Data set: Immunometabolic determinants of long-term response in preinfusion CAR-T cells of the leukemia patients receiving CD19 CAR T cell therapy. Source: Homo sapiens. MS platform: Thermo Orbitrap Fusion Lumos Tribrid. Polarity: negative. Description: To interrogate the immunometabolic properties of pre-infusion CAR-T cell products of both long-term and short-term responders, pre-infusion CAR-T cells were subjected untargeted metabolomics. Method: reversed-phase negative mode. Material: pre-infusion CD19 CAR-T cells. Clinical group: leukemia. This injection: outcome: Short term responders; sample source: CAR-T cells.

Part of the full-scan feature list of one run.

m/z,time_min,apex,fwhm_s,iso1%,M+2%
202.061,7.06,1.5e5,5,-,-
223.000,7.07,1.9e5,26,-,-
229.145,7.10,2.5e5,3,12,-
174.999,7.10,7.7e4,5,-,-
246.981,7.12,2.7e5,5,5,-
202.055,7.13,2.8e5,2,-,-
201.685,7.13,1.5e5,2,-,-
208.061,7.17,2.6e5,3,-,-
202.058,7.20,2.0e5,2,-,-
197.022,7.20,9.6e4,5,-,-
201.681,7.20,5.2e4,6,-,-
116.929,7.21,2.2e5,10,-,-
218.989,7.22,2.6e5,6,-,-
238.995,7.22,2.2e5,12,-,-
260.997,7.22,1.8e5,6,-,-
198.984,7.22,6.3e4,11,-,-
202.099,7.23,2.7e5,2,-,-
166.051,7.23,1.8e5,3,-,-
186.999,7.23,1.6e5,7,-,-
130.993,7.23,1.3e5,4,-,-
202.048,7.23,1.3e5,5,-,-
207.005,7.25,6.1e4,14,-,-
224.996,7.28,1.3e5,36,-,-
308.998,7.29,3.3e5,33,-,-
204.989,7.29,1.6e5,36,-,-
202.096,7.31,2.6e5,4,-,-
202.055,7.31,2.2e5,2,-,-
808.312,7.31,9.1e4,8,-,-
173.119,7.31,9.0e4,4,-,-
202.475,7.33,1.7e5,3,-,-
202.103,7.33,1.4e5,2,-,-
278.988,7.34,2.9e5,6,-,-
180.990,7.34,6.3e4,6,-,-
248.980,7.36,9.1e4,24,-,-
227.129,7.36,7.6e4,3,-,-
297.047,7.36,6.9e4,3,-,-
207.102,7.38,2.2e5,3,-,-
251.093,7.38,1.5e5,3,-,-
116.929,7.40,3.4e5,11,-,-
126.905,7.41,1.6e5,27,-,-
111.020,7.41,9.9e4,76,-,-
136.052,7.41,7.7e4,22,-,-
166.051,7.41,7.6e4,5,-,-
125.036,7.41,7.0e4,23,-,-
202.473,7.42,2.5e5,4,-,-
202.102,7.42,2.4e5,3,-,-
202.106,7.42,2.3e5,3,-,-
201.682,7.42,2.3e5,2,-,-
201.999,7.42,1.2e5,7,-,-
202.112,7.42,1.2e5,7,-,-
174.999,7.42,6.4e4,7,-,-
162.999,7.43,6.9e4,4,-,-
202.099,7.44,2.7e5,5,-,-
243.160,7.45,3.8e5,3,14,-
201.685,7.45,3.3e5,3,-,-
808.312,7.45,1.5e5,6,-,-
121.045,7.45,1.2e5,109,-,-
127.015,7.45,1.0e5,72,-,-
116.026,7.45,6.8e4,9,-,-
178.293,7.45,6.6e4,6,-,-
202.048,7.47,2.2e5,6,-,-
202.121,7.47,8.5e4,3,-,-
284.981,7.47,8.3e4,24,-,-
137.036,7.47,7.9e4,46,-,-
297.047,7.47,7.5e4,2,-,-
207.051,7.47,5.8e4,21,-,-
151.071,7.48,3.7e5,93,-,-
211.036,7.48,2.9e5,3,-,-
116.035,7.50,5.9e4,34,-,-
236.980,7.51,2.2e5,4,-,-
112.999,7.51,2.1e5,114,-,-
234.984,7.51,6.3e4,5,-,-
252.975,7.51,5.3e4,3,-,-
122.025,7.54,9.1e4,82,-,-
288.992,7.55,1.8e5,48,-,-
161.046,7.55,9.6e4,73,-,-
128.997,7.55,6.7e4,17,-,-
258.982,7.56,3.7e5,7,-,-
287.013,7.56,3.4e5,26,-,-
283.001,7.56,3.2e5,37,-,-
326.989,7.56,3.1e5,28,-,-
268.986,7.56,2.8e5,12,-,-
267.007,7.56,2.6e5,40,-,-
262.995,7.56,2.6e5,47,-,-
335.014,7.56,2.4e5,46,-,-
214.994,7.56,2.4e5,42,-,-
319.001,7.56,2.3e5,81,-,-
230.987,7.56,2.2e5,6,-,-
259.001,7.56,2.1e5,48,-,-
236.996,7.56,2.1e5,47,-,-
337.030,7.56,1.9e5,59,-,-
235.000,7.56,1.8e5,35,-,-
253.145,7.56,1.7e5,3,-,-
209.155,7.56,1.7e5,3,-,-
257.004,7.56,1.5e5,27,-,-
210.999,7.56,1.4e5,37,-,-
297.017,7.56,1.4e5,21,-,-
251.012,7.56,1.3e5,36,-,-
265.010,7.56,1.2e5,69,-,-
269.022,7.56,1.1e5,30,-,-
